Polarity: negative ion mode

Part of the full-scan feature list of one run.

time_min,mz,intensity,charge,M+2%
4.32,723.087,1.6e2,-,-
4.32,659.138,1.0e2,-,-
4.32,715.048,2.7e1,-,-
4.34,159.892,2.7e1,-,-
4.37,563.138,4.2e1,-,-
4.37,161.894,3.0e1,-,-
4.39,164.893,3.0e1,-,-
4.42,606.955,1.2e2,-,-
4.44,479.059,4.2e3,-,-
4.44,477.587,3.0e3,-,-
4.44,955.137,2.6e3,1,32
4.44,448.048,2.5e3,1,-
4.44,1489.132,2.1e3,1,82
4.44,477.403,1.6e3,-,-
4.44,557.026,1.5e3,1,22
4.44,446.693,9.2e2,-,-
4.44,240.999,8.4e2,-,-
4.44,446.555,8.1e2,-,-
4.44,875.182,5.7e2,-,-
4.44,509.060,5.5e2,1,18
4.44,1487.129,4.7e2,1,-
4.44,639.125,4.5e2,-,-
4.44,1114.206,4.2e2,1,40
4.44,1008.051,4.0e2,1,35
4.44,445.040,2.9e2,-,-
4.44,259.012,2.8e2,-,-
4.44,1003.066,2.5e2,-,-
4.44,481.071,2.5e2,-,-
4.44,1001.064,2.3e2,-,-
4.44,1486.125,2.3e2,-,-
4.44,283.996,2.2e2,-,-
4.44,320.961,2.1e2,-,-
4.44,383.057,2.0e2,-,-
4.44,1091.020,2.0e2,-,-
4.44,1083.015,2.0e2,1,-
4.44,478.718,1.9e2,-,-
4.44,1433.210,1.8e2,-,-
4.44,282.999,1.7e2,-,-
4.44,447.565,1.7e2,1,-
4.44,478.450,1.6e2,-,-
4.44,463.055,1.6e2,1,-
4.44,1081.016,1.6e2,1,-
4.44,1000.070,1.5e2,-,-
4.44,1005.060,1.5e2,-,-
4.44,429.045,1.4e2,-,-
4.44,235.054,1.4e2,-,-
4.44,640.119,1.3e2,1,-
4.44,446.378,1.3e2,-,-
4.44,478.630,1.2e2,-,-
4.44,274.991,1.2e2,-,-
4.44,1461.129,1.1e2,1,59
4.44,575.039,1.0e2,-,-
4.44,462.046,1.0e2,-,-
4.44,997.067,1.0e2,-,-
4.44,290.985,9.7e1,-,-
4.44,1459.126,9.6e1,-,-
4.44,315.016,9.5e1,-,-
4.44,475.059,9.5e1,-,-
4.44,154.054,9.2e1,-,-
4.44,224.003,8.9e1,-,-
4.44,447.391,8.9e1,-,-
4.44,416.038,8.7e1,-,-
4.44,1079.020,8.4e1,-,-
4.44,461.041,7.8e1,-,-
4.44,1353.262,7.1e1,-,-
4.44,1482.125,6.8e1,-,-
4.44,960.138,6.0e1,-,-
4.44,1086.017,6.0e1,-,-
4.44,1118.193,5.5e1,-,-
4.44,1090.015,4.7e1,-,-
4.44,845.178,4.2e1,-,-
4.44,1404.187,3.9e1,-,-
4.44,128.933,2.8e1,-,-
4.46,423.188,2.7e2,-,-
4.46,493.063,1.8e2,-,-
4.46,525.058,1.2e2,-,-
4.46,1077.017,1.1e2,-,-
4.46,491.052,9.5e1,-,-
4.46,793.086,4.1e1,-,-
4.46,299.032,3.2e1,-,-
4.46,599.964,2.9e1,-,-
4.47,1087.220,7.8e2,1,-
4.47,977.121,1.7e2,1,57
4.47,622.959,1.4e2,1,50
4.47,620.953,1.2e2,-,-
4.47,1085.219,8.6e1,-,-
4.47,616.962,7.9e1,-,-
4.47,618.953,7.8e1,-,-
4.47,1107.026,7.8e1,-,-
4.47,981.067,3.8e1,-,-
4.47,690.001,3.0e1,-,-
4.49,1109.027,3.0e2,1,61
4.49,609.149,2.0e2,-,-
4.49,1015.054,1.2e2,-,-
4.49,600.949,1.1e2,-,-
4.49,630.956,8.0e1,-,-
4.49,632.954,6.6e1,-,-
4.49,692.995,5.2e1,-,-
4.49,627.948,3.1e1,-,-
4.51,532.990,1.8e2,-,-
4.51,578.990,9.2e1,-,-
4.51,580.984,4.2e1,-,-
4.51,533.986,3.8e1,-,-
4.52,534.985,1.0e2,-,-
4.52,680.910,4.1e1,-,-
4.56,158.894,2.6e1,-,-
4.57,517.134,4.2e1,-,-
4.57,545.135,3.7e1,-,-
4.59,699.263,1.5e2,-,-
4.59,679.082,8.1e1,-,-
4.59,160.893,4.3e1,-,-
4.61,467.247,4.7e1,-,-
4.63,567.195,1.3e2,-,-
4.63,881.200,6.9e1,-,-
4.63,491.047,6.1e1,-,-
4.63,618.102,5.6e1,-,-
4.64,663.089,5.3e1,-,-
4.64,473.118,3.9e1,-,-
4.66,521.201,1.7e3,1,-
4.66,329.138,7.6e2,-,-
4.66,991.239,3.7e2,1,19
4.66,973.224,3.1e2,1,24
4.66,667.095,1.5e2,-,-
4.66,620.123,1.2e2,-,-
4.66,887.261,9.7e1,-,-
4.66,621.130,8.8e1,-,-
4.66,661.092,8.0e1,-,-
4.66,464.110,6.6e1,-,-
4.66,1005.220,3.6e1,-,-
4.66,724.047,3.1e1,-,-
4.66,362.081,2.7e1,-,-
4.68,717.276,3.9e2,1,-
4.68,947.247,1.1e2,1,-
4.68,929.236,8.8e1,1,-
4.68,989.223,4.8e1,1,-
4.68,945.210,3.2e1,-,-
4.68,1023.232,2.9e1,-,-
4.69,555.222,8.6e1,-,-
4.71,520.190,1.3e2,-,-
4.71,327.126,7.7e1,-,-
4.71,156.895,3.4e1,-,-
4.73,389.125,5.9e1,-,-
4.74,560.047,1.1e2,-,-
4.76,463.144,9.4e2,-,-
4.76,579.138,3.9e2,-,-
4.76,562.056,2.5e2,-,-
4.76,561.037,1.2e2,-,-
4.76,559.050,1.1e2,-,-
4.78,535.181,1.2e2,-,-
4.78,164.894,3.6e1,-,-
4.80,161.894,3.8e1,-,-
4.81,159.894,4.6e1,-,-
4.83,593.152,6.8e2,1,6
4.83,191.035,2.6e1,-,-
4.85,507.075,4.5e2,-,-
4.85,476.056,2.6e2,-,-
4.85,474.150,8.1e1,-,-
4.86,562.055,3.7e2,-,-
4.86,477.062,1.4e2,-,-
4.88,463.143,1.6e3,1,-
4.88,558.067,2.9e2,-,-
4.88,179.055,1.2e2,-,-
4.88,666.990,8.7e1,-,-
4.88,122.969,7.0e1,-,-
4.88,663.975,4.4e1,-,-
4.88,178.842,3.3e1,-,-
4.90,623.161,2.5e2,-,-
4.90,464.155,1.7e2,-,-
4.93,160.892,4.7e1,-,-
4.95,478.087,4.1e2,1,-
4.95,494.082,2.4e2,-,-
4.95,533.169,2.4e2,-,-
4.95,496.081,5.5e1,-,-
4.98,857.251,1.5e3,1,14
4.98,913.164,1.0e2,1,-
4.98,985.127,3.6e1,-,-
4.98,911.178,2.9e1,-,-
5.03,116.929,3.0e1,-,-
5.07,519.185,1.7e2,-,-
5.10,156.893,3.1e1,-,-
5.14,457.172,2.3e2,-,-
5.15,437.203,5.3e2,-,-
5.17,509.257,9.6e1,-,-
5.17,544.165,5.9e1,-,-
5.20,775.245,7.3e2,1,13
5.20,551.177,2.5e2,1,-
5.20,903.126,3.8e1,-,-
5.20,491.155,3.7e1,-,-
5.20,158.893,3.0e1,-,-
5.22,743.255,1.0e2,-,-
5.27,463.094,2.0e3,-,-
5.27,464.086,2.0e3,-,-
5.27,478.089,8.0e2,1,20
5.27,465.098,4.6e2,-,-
5.31,713.226,6.0e1,-,-
5.32,952.317,6.2e1,-,-
5.36,498.163,1.9e2,-,-
5.36,162.894,6.7e1,-,-
5.37,654.151,4.4e1,-,-
5.39,713.246,1.5e2,1,-
5.43,487.160,1.1e3,-,-
5.43,531.151,1.0e2,-,-
5.43,630.074,3.0e1,-,-
5.43,158.891,2.9e1,-,-
5.44,725.208,7.4e2,1,-
5.44,533.168,1.7e2,-,-
5.46,568.170,1.5e2,-,-
5.49,699.269,4.4e1,-,-
5.49,164.897,2.8e1,-,-
5.51,951.300,3.3e1,-,-
5.53,952.328,2.7e1,-,-
5.60,487.161,4.5e2,-,-
5.60,159.893,3.6e1,-,-
5.61,775.245,2.2e2,1,14
5.68,164.895,3.9e1,-,-
5.70,508.101,5.6e2,1,26
5.71,492.100,2.8e3,1,22
5.71,508.098,7.1e2,1,20
5.71,540.171,9.1e1,-,-
5.75,159.894,3.9e1,-,-
5.85,464.105,6.9e1,-,-
5.87,451.218,2.9e2,1,-
5.90,755.223,3.7e1,-,-
5.92,160.893,4.8e1,-,-
5.92,146.899,3.1e1,-,-
5.99,478.102,4.3e3,-,-
5.99,476.631,3.2e3,-,-
5.99,476.449,1.5e3,-,-
5.99,1488.264,1.3e3,1,-
5.99,953.228,1.2e3,-,-
5.99,1487.268,8.4e2,-,-
5.99,1009.149,8.2e2,1,75
5.99,556.071,6.0e2,-,-
5.99,603.994,3.3e2,1,-
5.99,601.993,2.5e2,-,-
5.99,600.994,2.0e2,-,-
5.99,1007.138,1.8e2,-,-
5.99,873.268,1.6e2,-,-
5.99,477.674,1.6e2,-,-
5.99,597.995,1.5e2,-,-
5.99,534.034,1.4e2,1,-
5.99,1061.129,1.3e2,-,-
5.99,977.201,1.1e2,1,-
5.99,571.036,9.8e1,1,31
5.99,1004.149,8.7e1,-,-
5.99,991.188,8.6e1,-,-
5.99,444.101,7.8e1,-,-
5.99,474.094,7.7e1,-,-
5.99,508.093,7.5e1,-,-
5.99,619.996,6.1e1,-,-
5.99,476.903,5.6e1,-,-
5.99,993.179,5.1e1,-,-
5.99,496.095,3.6e1,-,-
5.99,701.972,3.0e1,-,-
6.00,492.106,9.4e2,1,20
6.00,578.036,1.7e2,-,-
6.00,599.994,1.4e2,-,-
6.00,575.031,1.4e2,-,-
6.00,976.222,9.4e1,-,-
6.00,679.959,5.2e1,-,-
6.00,579.051,4.3e1,-,-
6.00,1155.042,3.6e1,-,-
6.00,581.035,2.7e1,-,-
6.02,532.034,2.5e2,-,-
6.02,478.407,3.5e1,-,-
6.02,683.940,2.8e1,-,-
6.05,567.165,6.1e1,-,-
6.07,430.113,4.2e1,-,-
6.12,156.895,4.5e1,-,-
6.14,477.230,3.1e1,-,-
6.16,789.262,9.5e2,1,15
6.16,551.176,8.0e2,1,-
6.16,845.180,1.9e2,1,59
6.16,431.137,6.5e1,-,-
6.16,825.236,6.1e1,-,-
6.16,934.161,5.3e1,-,-
6.16,465.232,3.4e1,-,-
6.16,759.255,3.4e1,-,-
6.17,389.125,1.7e2,1,-
6.17,491.155,1.3e2,-,-
6.17,935.160,6.2e1,-,-
6.17,884.177,5.2e1,-,-
6.17,843.176,3.6e1,-,-
6.17,931.162,2.6e1,-,-
6.19,306.075,4.1e1,-,-
6.34,437.249,4.1e1,-,-
6.39,551.178,1.4e2,1,-
6.39,389.126,5.6e1,-,-
6.39,790.261,3.6e1,-,-
6.41,158.894,3.0e1,-,-
6.45,161.893,3.4e1,-,-
6.48,493.230,1.9e2,-,-
6.48,593.134,5.5e1,1,-
6.48,158.891,3.0e1,-,-
6.51,789.261,2.2e2,-,-
6.62,164.894,3.8e1,-,-
6.63,159.894,3.7e1,-,-
6.67,162.893,7.1e1,-,-
6.67,160.892,4.5e1,-,-
6.72,444.138,1.2e2,1,-
6.72,161.894,3.2e1,-,-
6.75,158.893,2.8e1,-,-
6.85,479.249,3.5e2,1,-
6.89,437.248,2.7e1,1,-
6.96,162.892,6.4e1,-,-
7.07,159.892,3.5e1,-,-
7.09,164.894,3.6e1,-,-
7.14,146.901,3.2e1,-,-
7.26,565.291,4.5e1,-,-
7.30,159.895,3.5e1,-,-
7.38,158.893,2.9e1,-,-
7.43,161.893,3.7e1,-,-
7.43,493.267,3.6e1,-,-
7.52,146.899,2.8e1,-,-
7.72,159.893,3.8e1,-,-
7.98,158.892,3.1e1,-,-
7.99,156.894,3.3e1,-,-
8.01,164.894,3.4e1,-,-
8.11,156.898,3.0e1,-,-
8.25,122.970,3.6e1,-,-
8.26,164.896,3.6e1,-,-
8.28,164.894,3.6e1,-,-
8.49,156.896,3.1e1,-,-
8.52,100.968,8.3e1,-,-
8.52,164.892,2.7e1,-,-
8.71,164.894,2.8e1,-,-
8.76,156.896,3.3e1,-,-
8.81,156.894,3.0e1,-,-
9.01,164.895,3.1e1,-,-
9.22,144.896,2.6e1,-,-
9.39,156.894,3.5e1,-,-
9.44,159.892,3.6e1,-,-
9.52,162.893,6.9e1,-,-
9.52,161.895,2.7e1,-,-
9.57,160.893,3.9e1,-,-
9.68,159.894,3.2e1,-,-
9.91,200.891,3.0e1,-,-
10.56,158.894,2.7e1,-,-
10.99,200.892,3.4e1,-,-
11.14,160.894,2.9e1,-,-
11.17,162.891,3.1e1,-,-
11.31,160.891,2.7e1,-,-
11.50,160.892,3.3e1,-,-
11.61,200.894,3.3e1,-,-
11.65,159.896,2.6e1,-,-
11.78,265.149,4.2e1,-,-
12.19,485.287,3.0e1,1,-
12.26,144.892,2.7e1,-,-
12.57,200.893,4.0e1,-,-
12.63,486.287,3.3e1,-,-
12.70,485.284,8.9e1,-,-
13.09,100.934,3.0e1,-,-
13.20,100.936,2.7e1,-,-
13.42,485.286,2.9e1,-,-
13.50,122.971,2.6e1,-,-
14.01,200.895,3.8e1,-,-
14.20,200.892,3.3e1,-,-
14.62,200.893,3.2e1,-,-
14.86,162.894,5.6e1,-,-
15.02,144.889,3.2e1,-,-
15.03,160.895,4.4e1,-,-
15.07,146.900,3.2e1,-,-
15.07,161.895,3.1e1,-,-
15.17,116.927,2.1e2,-,-
15.17,162.893,5.1e1,-,-
15.17,159.893,4.6e1,-,-
15.22,713.172,3.1e1,-,-
15.29,144.897,3.3e1,-,-
15.32,164.896,3.1e1,-,-
15.42,146.899,4.3e1,-,-
15.46,156.895,3.1e1,-,-
15.47,162.894,5.6e1,-,-
15.47,925.233,3.1e1,-,-
15.56,117.926,4.5e1,-,-
15.61,164.897,3.0e1,-,-
15.64,713.181,3.9e1,-,-
15.64,161.893,2.8e1,-,-
15.66,925.229,3.4e1,-,-
15.73,144.887,2.9e1,-,-
15.85,159.894,3.9e1,-,-
15.85,161.893,2.6e1,-,-
15.87,925.241,3.5e1,1,-
15.88,178.846,2.7e1,-,-
15.97,160.892,2.8e1,-,-
16.04,101.936,2.7e1,-,-
16.07,325.186,3.3e1,-,-
16.27,926.228,2.8e1,1,-
16.32,113.927,3.6e1,-,-
16.34,713.186,2.8e1,-,-
16.36,925.243,3.3e1,-,-
16.41,234.822,2.8e1,-,-
16.53,201.861,2.6e1,-,-
16.58,100.934,1.7e2,-,-
16.60,101.934,3.7e1,-,-
16.63,199.852,5.7e1,-,-
16.85,182.986,2.6e1,-,-
16.89,713.187,2.7e1,-,-
16.97,713.199,2.8e1,-,-
17.04,201.855,3.3e1,-,-
17.07,200.858,1.0e2,-,-
